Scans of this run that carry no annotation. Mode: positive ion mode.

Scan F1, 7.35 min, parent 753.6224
(135.116, 72);
(149.131, 55);
(163.147, 84);
(169.125, 64);
(191.142, 47);
(191.179, 86);
(195.136, 84);
(209.152, 52);
(219.175, 49);
(235.169, 53);
(289.219, 51);
(323.274, 85);
(324.275, 48);
(341.285, 190);
(342.289, 97);
(359.296, 1000);
(360.296, 330);
(361.300, 51)

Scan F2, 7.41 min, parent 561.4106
(288.913, 833);
(318.877, 819);
(559.333, 1000)

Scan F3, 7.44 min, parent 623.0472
(289.945, 45);
(331.952, 99);
(351.958, 48);
(353.958, 59);
(373.966, 54);
(393.969, 164);
(413.978, 113);
(415.973, 126);
(455.990, 171);
(457.982, 59);
(475.994, 214);
(477.988, 376);
(540.008, 1000);
(541.012, 109);
(558.018, 312);
(559.018, 46)

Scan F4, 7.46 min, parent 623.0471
(289.944, 50);
(331.955, 70);
(393.971, 181);
(413.976, 75);
(415.974, 105);
(455.987, 158);
(475.993, 175);
(477.991, 335);
(478.984, 46);
(540.007, 1000);
(541.011, 116);
(558.015, 338)

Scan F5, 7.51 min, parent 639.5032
(321.210, 125);
(339.221, 630);
(340.225, 125);
(357.232, 1000);
(358.235, 189);
(359.237, 27);
(375.243, 483);
(376.245, 110)

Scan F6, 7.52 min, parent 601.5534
(135.118, 148);
(139.113, 185);
(149.133, 140);
(153.128, 188);
(163.149, 154);
(167.144, 188);
(171.140, 115);
(181.160, 134);
(185.154, 103);
(191.181, 116);
(195.176, 104);
(199.170, 143);
(247.243, 662);
(248.246, 118);
(265.254, 1000);
(266.258, 208);
(283.264, 739);
(284.268, 149)

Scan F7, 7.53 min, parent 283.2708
(67.055, 417);
(69.071, 873);
(79.055, 702);
(81.071, 908);
(83.086, 713);
(91.055, 381);
(93.071, 985);
(95.086, 1000);
(96.089, 142);
(97.066, 656);
(97.102, 375);
(105.071, 126);
(107.086, 725);
(109.102, 351);
(111.081, 272);
(121.102, 629);
(135.118, 416);
(149.134, 220)

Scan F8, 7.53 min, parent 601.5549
(121.102, 112);
(125.097, 112);
(135.117, 158);
(139.113, 178);
(149.133, 146);
(153.128, 153);
(163.149, 132);
(167.144, 153);
(177.164, 127);
(181.159, 134);
(199.170, 106);
(213.186, 110);
(247.243, 696);
(248.246, 152);
(265.253, 982);
(266.257, 222);
(283.264, 1000);
(284.268, 179)

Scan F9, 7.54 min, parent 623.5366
(323.256, 883);
(324.260, 200);
(359.263, 20);
(477.990, 39);
(540.007, 89);
(558.017, 29);
(622.029, 1000)

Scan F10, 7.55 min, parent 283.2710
(67.055, 277);
(69.071, 622);
(79.055, 486);
(81.070, 685);
(83.086, 603);
(91.055, 356);
(93.071, 1000);
(95.086, 664);
(97.065, 521);
(97.102, 375);
(107.086, 708);
(109.103, 303);
(111.081, 255);
(121.102, 546);
(135.117, 485);
(139.112, 133);
(149.133, 238);
(163.147, 178)

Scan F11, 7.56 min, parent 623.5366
(323.256, 587);
(324.260, 125);
(455.988, 21);
(477.990, 29);
(540.006, 101);
(558.017, 30);
(622.029, 1000)

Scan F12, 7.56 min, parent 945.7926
(345.239, 1000);
(346.242, 206);
(347.246, 21);
(639.489, 60);
(640.491, 133);
(641.492, 211);
(642.494, 60);
(643.480, 81);
(644.483, 35);
(645.503, 51)

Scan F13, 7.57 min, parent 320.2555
(71.084, 455);
(93.071, 558);
(95.087, 917);
(97.062, 474);
(97.101, 981);
(107.085, 372);
(109.105, 692);
(121.102, 1000);
(125.098, 641);
(135.118, 910);
(139.112, 673);
(151.150, 436);
(177.164, 545);
(181.155, 385);
(247.249, 397);
(265.258, 436);
(279.166, 429);
(287.156, 385)

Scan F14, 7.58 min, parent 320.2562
(107.085, 950);
(111.116, 975);
(135.119, 704);
(139.112, 827);
(149.135, 1000);
(165.167, 864);
(167.144, 790);
(191.178, 765)

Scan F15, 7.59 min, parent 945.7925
(323.258, 120);
(324.264, 33);
(345.239, 1000);
(346.241, 248);
(347.250, 28);
(375.245, 26);
(377.245, 22);
(639.485, 82);
(640.494, 171);
(641.492, 262);
(642.492, 47);
(643.481, 75);
(643.998, 39);
(644.477, 47);
(645.508, 40);
(649.490, 27);
(714.424, 26)

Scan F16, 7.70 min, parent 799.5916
(225.165, 36);
(337.254, 49);
(353.248, 51);
(355.264, 1000);
(356.263, 175);
(373.278, 128);
(468.125, 36);
(709.511, 70);
(710.520, 67);
(727.536, 130);
(729.538, 37);
(745.545, 55);
(746.551, 42);
(797.447, 42)

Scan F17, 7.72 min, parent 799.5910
(337.253, 62);
(353.247, 31);
(355.265, 1000);
(356.269, 229);
(357.269, 58);
(373.277, 152);
(374.277, 42);
(709.527, 35);
(710.513, 22);
(727.524, 104);
(728.521, 45);
(745.536, 67);
(746.544, 32);
(763.549, 42)

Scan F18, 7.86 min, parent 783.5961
(147.121, 30);
(159.116, 25);
(209.131, 25);
(247.171, 26);
(321.253, 28);
(337.253, 32);
(339.266, 41);
(355.264, 1000);
(356.269, 239);
(357.278, 562);
(358.283, 109);
(359.287, 27);
(373.275, 194);
(374.276, 88);
(407.276, 27);
(712.548, 40);
(729.548, 56);
(730.548, 75)

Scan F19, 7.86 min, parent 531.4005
(317.179, 782);
(405.175, 1000);
(489.288, 655)

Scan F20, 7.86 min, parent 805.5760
(359.286, 935);
(398.895, 967);
(471.350, 1000);
(579.192, 967)

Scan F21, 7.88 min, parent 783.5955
(195.140, 33);
(245.154, 25);
(247.171, 33);
(337.253, 67);
(339.269, 93);
(355.263, 937);
(356.266, 304);
(357.279, 1000);
(358.283, 237);
(359.283, 45);
(373.274, 306);
(374.277, 70);
(711.533, 110);
(712.535, 60);
(729.543, 104);
(730.544, 69);
(747.561, 59);
(748.554, 29)

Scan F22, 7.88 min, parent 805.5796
(226.954, 1000)

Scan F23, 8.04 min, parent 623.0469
(331.952, 112);
(351.961, 49);
(353.958, 43);
(393.972, 162);
(413.980, 77);
(415.972, 73);
(455.990, 166);
(457.984, 75);
(475.993, 195);
(477.990, 364);
(540.007, 1000);
(541.009, 128);
(558.018, 296);
(602.019, 42)

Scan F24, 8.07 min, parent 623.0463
(331.953, 57);
(353.956, 55);
(371.971, 51);
(393.972, 181);
(413.974, 105);
(415.972, 129);
(455.988, 176);
(457.982, 58);
(475.994, 228);
(477.991, 351);
(540.006, 1000);
(541.009, 100);
(558.017, 335)

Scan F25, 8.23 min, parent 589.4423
(64.976, 606);
(115.968, 1000);
(262.837, 702);
(304.166, 638);
(350.827, 776);
(393.969, 787);
(587.376, 745)

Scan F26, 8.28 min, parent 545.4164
(80.950, 523);
(219.051, 1000);
(311.201, 532)

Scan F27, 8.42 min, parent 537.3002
(137.137, 72);
(206.896, 77);
(279.194, 74);
(437.281, 88);
(438.280, 84);
(450.284, 91);
(463.260, 85);
(497.281, 79);
(509.238, 132);
(509.290, 1000);
(510.227, 99);
(510.296, 368);
(511.310, 132);
(516.413, 74);
(535.323, 85)

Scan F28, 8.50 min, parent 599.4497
(261.943, 33);
(319.196, 387);
(320.198, 116);
(323.226, 31);
(337.158, 40);
(337.205, 1000);
(338.209, 121);
(339.215, 40);
(355.218, 167)

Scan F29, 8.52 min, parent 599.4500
(319.195, 322);
(337.205, 1000);
(338.212, 200);
(339.218, 77);
(355.215, 185)

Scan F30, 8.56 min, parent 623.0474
(125.994, 69);
(269.938, 61);
(289.945, 60);
(331.954, 86);
(351.958, 64);
(391.976, 52);
(393.969, 185);
(413.975, 136);
(415.975, 156);
(455.986, 164);
(457.987, 57);
(475.994, 189);
(477.990, 390);
(540.006, 1000);
(541.007, 107);
(558.017, 298);
(559.019, 67)

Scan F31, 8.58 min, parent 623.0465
(289.940, 65);
(331.953, 100);
(351.959, 49);
(353.956, 53);
(393.970, 158);
(395.971, 47);
(413.981, 74);
(415.972, 110);
(455.987, 170);
(457.988, 63);
(475.993, 158);
(477.988, 372);
(478.978, 53);
(540.006, 1000);
(541.009, 111);
(558.020, 298)

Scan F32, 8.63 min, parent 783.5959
(189.166, 53);
(201.148, 46);
(235.175, 56);
(261.182, 41);
(337.257, 84);
(339.271, 85);
(355.264, 795);
(356.262, 97);
(357.279, 1000);
(358.282, 271);
(373.274, 488);
(374.274, 84);
(711.536, 104);
(712.540, 116);
(729.543, 149);
(730.548, 164);
(747.563, 44);
(749.568, 40)

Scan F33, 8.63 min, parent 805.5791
(520.276, 1000)

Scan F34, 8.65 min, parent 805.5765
(301.160, 919);
(417.224, 919);
(485.362, 1000)

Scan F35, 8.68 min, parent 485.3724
(235.129, 1000);
(283.118, 655)

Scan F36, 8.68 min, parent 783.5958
(221.161, 26);
(337.251, 37);
(355.263, 1000);
(356.269, 213);
(357.279, 428);
(358.282, 166);
(373.275, 174);
(374.273, 31);
(485.359, 22);
(711.537, 112);
(712.538, 47);
(729.544, 131);
(730.544, 60);
(747.549, 30)

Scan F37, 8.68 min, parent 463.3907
(83.086, 82);
(95.086, 48);
(111.117, 58);
(137.098, 46);
(149.099, 140);
(163.109, 49);
(165.092, 1000);
(166.096, 192);
(177.092, 100);
(189.092, 59);
(189.128, 57);
(190.097, 58);
(191.105, 98);
(203.109, 115);
(205.123, 196);
(231.139, 51);
(233.155, 59);
(427.363, 133)

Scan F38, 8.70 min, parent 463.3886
(69.071, 139);
(81.071, 84);
(107.089, 80);
(109.102, 86);
(137.104, 75);
(149.098, 210);
(163.112, 142);
(165.092, 1000);
(166.095, 165);
(177.091, 230);
(189.090, 93);
(191.106, 161);
(203.108, 162);
(203.142, 88);
(205.122, 172);
(219.138, 219);
(231.138, 88);
(427.358, 75)

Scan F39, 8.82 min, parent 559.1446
(184.887, 1000);
(217.197, 973);
(368.289, 773);
(427.113, 880);
(447.761, 853)

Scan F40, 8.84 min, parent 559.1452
(125.096, 543);
(184.887, 1000);
(225.063, 465);
(226.956, 803);
(242.845, 599);
(268.994, 614);
(285.007, 898);
(287.164, 504);
(301.061, 646);
(357.070, 795);
(557.467, 795)

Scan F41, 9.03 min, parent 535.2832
(124.052, 270);
(184.888, 379);
(251.129, 265);
(285.009, 365);
(355.065, 324);
(447.220, 311);
(507.277, 1000)

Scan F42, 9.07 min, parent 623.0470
(289.943, 51);
(331.953, 96);
(351.959, 41);
(353.960, 69);
(373.959, 47);
(393.969, 163);
(413.976, 118);
(415.970, 150);
(455.985, 153);
(457.982, 87);
(475.994, 150);
(477.990, 416);
(540.005, 1000);
(541.008, 104);
(558.016, 252)

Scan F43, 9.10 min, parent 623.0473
(289.943, 52);
(331.953, 66);
(351.959, 52);
(393.970, 173);
(395.973, 48);
(413.980, 103);
(415.972, 112);
(455.987, 154);
(457.984, 79);
(475.992, 181);
(477.990, 340);
(478.984, 49);
(540.007, 1000);
(541.010, 86);
(558.018, 314);
(559.022, 47)

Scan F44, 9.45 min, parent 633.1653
(67.056, 571);
(224.074, 521);
(237.105, 672);
(277.218, 554);
(357.069, 1000);
(357.215, 479);
(447.106, 538);
(631.452, 966)

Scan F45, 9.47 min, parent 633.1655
(80.949, 434);
(107.971, 276);
(209.034, 349);
(217.049, 264);
(223.062, 251);
(225.058, 591);
(268.992, 332);
(285.009, 306);
(286.021, 349);
(287.002, 430);
(290.840, 272);
(300.065, 366);
(301.057, 438);
(355.062, 468);
(356.070, 353);
(357.063, 1000);
(373.110, 315);
(631.491, 379)

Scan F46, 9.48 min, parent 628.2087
(73.048, 207);
(149.045, 104);
(169.053, 110);
(223.065, 504);
(224.063, 119);
(225.046, 152);
(281.048, 118);
(285.009, 365);
(297.088, 104);
(299.063, 419);
(300.065, 114);
(341.021, 169);
(355.068, 1000);
(356.069, 345);
(357.074, 152);
(359.030, 316);
(360.038, 98);
(371.105, 179)

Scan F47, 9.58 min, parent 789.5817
(133.988, 879);
(253.102, 973);
(284.815, 1000);
(393.230, 865);
(592.664, 811);
(787.589, 825)

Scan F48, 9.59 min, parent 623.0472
(331.955, 54);
(393.971, 184);
(413.979, 100);
(415.975, 105);
(455.987, 162);
(475.996, 137);
(477.989, 316);
(478.990, 65);
(540.006, 1000);
(541.008, 108);
(558.015, 300);
(559.018, 47)

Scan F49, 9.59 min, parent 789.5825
(123.043, 975);
(184.075, 1000);
(284.820, 810);
(415.279, 823);
(506.685, 785);
(559.470, 962);
(622.330, 810);
(787.539, 962)

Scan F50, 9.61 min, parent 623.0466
(289.943, 60);
(331.955, 123);
(351.960, 69);
(393.969, 167);
(413.980, 137);
(415.978, 113);
(416.954, 59);
(455.987, 120);
(457.986, 77);
(475.993, 196);
(477.990, 328);
(540.007, 1000);
(541.011, 119);
(558.015, 347)

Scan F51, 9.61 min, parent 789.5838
(124.087, 1000);
(338.240, 824);
(719.039, 694)

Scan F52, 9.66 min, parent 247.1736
(66.035, 63);
(76.934, 34);
(78.932, 51);
(83.061, 100);
(107.060, 133);
(124.088, 1000);
(125.087, 81);
(148.089, 224)

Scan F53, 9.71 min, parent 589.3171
(184.888, 137);
(199.151, 55);
(248.871, 49);
(300.143, 51);
(301.154, 1000);
(302.157, 201);
(303.164, 67);
(373.323, 48);
(558.009, 53);
(587.462, 65);
(587.546, 76)

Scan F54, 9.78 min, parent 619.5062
(289.943, 55);
(290.932, 35);
(331.957, 46);
(339.252, 35);
(351.959, 47);
(354.941, 44);
(391.977, 41);
(393.973, 98);
(413.976, 62);
(415.971, 109);
(455.988, 113);
(475.994, 185);
(477.990, 263);
(478.975, 37);
(540.006, 1000);
(541.014, 67);
(558.019, 260);
(617.471, 104)

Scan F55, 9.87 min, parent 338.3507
(69.071, 818);
(79.055, 400);
(81.070, 512);
(83.051, 194);
(83.086, 1000);
(93.071, 806);
(95.086, 531);
(97.066, 474);
(97.102, 642);
(100.076, 490);
(107.086, 447);
(109.102, 275);
(111.081, 300);
(114.093, 417);
(121.101, 461);
(123.118, 193);
(135.118, 549);
(149.132, 330)

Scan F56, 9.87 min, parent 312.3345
(74.061, 330);
(79.054, 335);
(81.072, 254);
(83.086, 1000);
(88.076, 487);
(97.100, 268);
(100.077, 295);
(102.092, 647);
(103.097, 281);
(107.085, 473);
(116.104, 308);
(130.123, 290);
(135.120, 286);
(144.139, 321);
(179.066, 295);
(256.258, 375);
(270.281, 263)

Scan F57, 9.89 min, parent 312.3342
(74.061, 279);
(83.084, 242);
(85.101, 361);
(86.061, 488);
(88.077, 758);
(95.086, 397);
(97.066, 352);
(102.092, 1000);
(114.094, 279);
(116.110, 340);
(121.103, 283);
(135.119, 270);
(139.113, 500);
(172.171, 340);
(200.200, 275)

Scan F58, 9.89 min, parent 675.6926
(83.086, 43);
(95.086, 62);
(97.102, 37);
(114.091, 32);
(123.118, 28);
(125.135, 30);
(135.117, 39);
(139.114, 34);
(149.134, 42);
(153.129, 32);
(198.187, 42);
(240.234, 34);
(303.305, 125);
(304.306, 30);
(321.315, 205);
(322.319, 71);
(338.342, 1000);
(339.346, 219)

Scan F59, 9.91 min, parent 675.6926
(83.086, 43);
(97.102, 59);
(111.119, 44);
(114.092, 34);
(121.102, 34);
(128.108, 35);
(135.117, 44);
(142.123, 43);
(149.133, 37);
(156.139, 53);
(184.170, 40);
(212.202, 34);
(303.306, 136);
(304.309, 46);
(321.316, 277);
(322.318, 67);
(338.343, 1000);
(339.346, 269)

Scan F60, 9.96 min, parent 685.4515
(190.909, 446);
(284.813, 1000);
(291.211, 424);
(438.325, 446)

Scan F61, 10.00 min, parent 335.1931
(69.071, 709);
(71.087, 210);
(79.055, 240);
(81.071, 659);
(83.087, 1000);
(93.071, 408);
(95.086, 586);
(97.066, 331);
(97.101, 614);
(100.077, 579);
(107.087, 407);
(109.102, 207);
(111.081, 314);
(111.117, 292);
(114.091, 450);
(121.102, 443);
(128.107, 193);
(135.117, 429)

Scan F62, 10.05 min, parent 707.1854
(80.949, 195);
(223.066, 240);
(224.062, 234);
(225.053, 245);
(287.003, 198);
(299.064, 364);
(355.068, 341);
(356.069, 476);
(357.069, 1000);
(359.027, 364);
(361.026, 232);
(371.105, 232);
(372.102, 206);
(373.101, 377);
(430.095, 294);
(431.087, 430);
(663.448, 271);
(705.511, 276)

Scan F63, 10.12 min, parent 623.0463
(289.942, 61);
(291.939, 54);
(331.954, 92);
(339.251, 65);
(351.961, 85);
(393.971, 235);
(413.978, 145);
(415.974, 156);
(455.989, 211);
(457.983, 47);
(475.994, 193);
(477.990, 442);
(478.990, 62);
(540.007, 1000);
(541.007, 142);
(558.018, 316);
(559.021, 42);
(621.438, 54)

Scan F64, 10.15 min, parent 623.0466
(269.937, 44);
(331.954, 113);
(339.256, 56);
(351.959, 68);
(353.954, 53);
(393.972, 155);
(411.982, 42);
(413.977, 167);
(415.972, 102);
(455.985, 156);
(457.981, 46);
(475.995, 195);
(477.988, 389);
(478.993, 50);
(540.006, 1000);
(541.010, 143);
(558.016, 351)

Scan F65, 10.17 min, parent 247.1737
(76.934, 36);
(83.060, 46);
(107.060, 193);
(115.965, 29);
(118.969, 29);
(124.088, 1000);
(125.091, 64);
(148.088, 183);
(165.111, 27)

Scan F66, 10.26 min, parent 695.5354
(190.902, 1000);
(227.023, 593);
(342.776, 583);
(351.175, 574)

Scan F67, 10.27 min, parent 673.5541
(95.086, 69);
(123.119, 76);
(245.040, 63);
(245.155, 92);
(283.265, 72);
(309.256, 208);
(310.261, 172);
(320.247, 74);
(337.253, 385);
(338.246, 86);
(338.346, 147);
(342.771, 87);
(355.263, 1000);
(356.266, 174);
(357.280, 246);
(373.274, 65);
(421.163, 63);
(671.492, 70)

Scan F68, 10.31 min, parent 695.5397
(80.948, 352);
(115.966, 288);
(190.903, 417);
(191.906, 261);
(321.243, 394);
(360.326, 220);
(395.260, 223);
(692.549, 235);
(693.522, 1000)

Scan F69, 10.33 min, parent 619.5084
(245.939, 33);
(329.957, 29);
(331.954, 77);
(339.249, 28);
(351.960, 74);
(353.968, 28);
(393.973, 159);
(413.979, 103);
(415.972, 127);
(433.979, 30);
(455.988, 130);
(457.981, 44);
(475.994, 221);
(477.988, 374);
(540.007, 1000);
(541.014, 91);
(558.018, 346);
(559.025, 34)

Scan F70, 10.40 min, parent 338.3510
(69.071, 955);
(79.054, 396);
(81.071, 370);
(83.086, 1000);
(85.100, 198);
(86.097, 199);
(93.070, 402);
(95.087, 642);
(97.066, 467);
(97.103, 822);
(100.077, 441);
(107.087, 451);
(109.100, 323);
(111.081, 261);
(114.092, 215);
(121.102, 409);
(135.117, 311);
(149.133, 211)

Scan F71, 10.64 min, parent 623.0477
(289.945, 46);
(292.926, 46);
(331.951, 45);
(351.960, 64);
(393.969, 213);
(395.963, 52);
(413.971, 55);
(415.971, 100);
(416.960, 42);
(455.988, 170);
(457.987, 51);
(475.996, 181);
(477.989, 355);
(540.006, 1000);
(541.007, 89);
(558.018, 269)

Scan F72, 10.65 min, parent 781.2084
(119.960, 311);
(218.922, 407);
(223.062, 722);
(224.073, 436);
(281.056, 353);
(299.067, 411);
(300.060, 605);
(301.066, 377);
(355.073, 958);
(356.069, 1000);
(357.069, 958);
(358.072, 821);
(359.027, 469);
(361.034, 332);
(362.035, 303);
(371.095, 344);
(372.109, 543);
(431.093, 332)

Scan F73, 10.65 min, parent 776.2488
(223.064, 364);
(271.085, 117);
(281.052, 339);
(285.009, 116);
(297.085, 129);
(299.061, 179);
(300.062, 116);
(355.070, 1000);
(356.071, 274);
(357.071, 243);
(359.030, 129);
(360.028, 166);
(371.103, 621);
(372.100, 354);
(373.100, 142);
(429.087, 408);
(445.118, 195);
(447.117, 113)

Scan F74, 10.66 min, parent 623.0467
(289.945, 65);
(331.952, 105);
(353.958, 59);
(393.971, 136);
(395.968, 46);
(413.979, 113);
(415.973, 65);
(455.988, 208);
(457.980, 81);
(475.990, 193);
(477.990, 441);
(478.989, 57);
(540.006, 1000);
(541.007, 99);
(558.018, 428)

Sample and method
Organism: Homo sapiens
Instrument: maXis
Study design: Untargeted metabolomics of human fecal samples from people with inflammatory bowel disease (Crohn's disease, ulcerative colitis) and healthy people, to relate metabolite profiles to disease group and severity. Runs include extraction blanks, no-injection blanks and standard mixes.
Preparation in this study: Fecal extracts analysed by C18 reversed-phase UHPLC coupled to a high-resolution Q-Exactive mass spectrometer.
Material: feces
Clinical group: Crohn's disease
Dataset: IBD Severity Part 2 Human Samples
Repository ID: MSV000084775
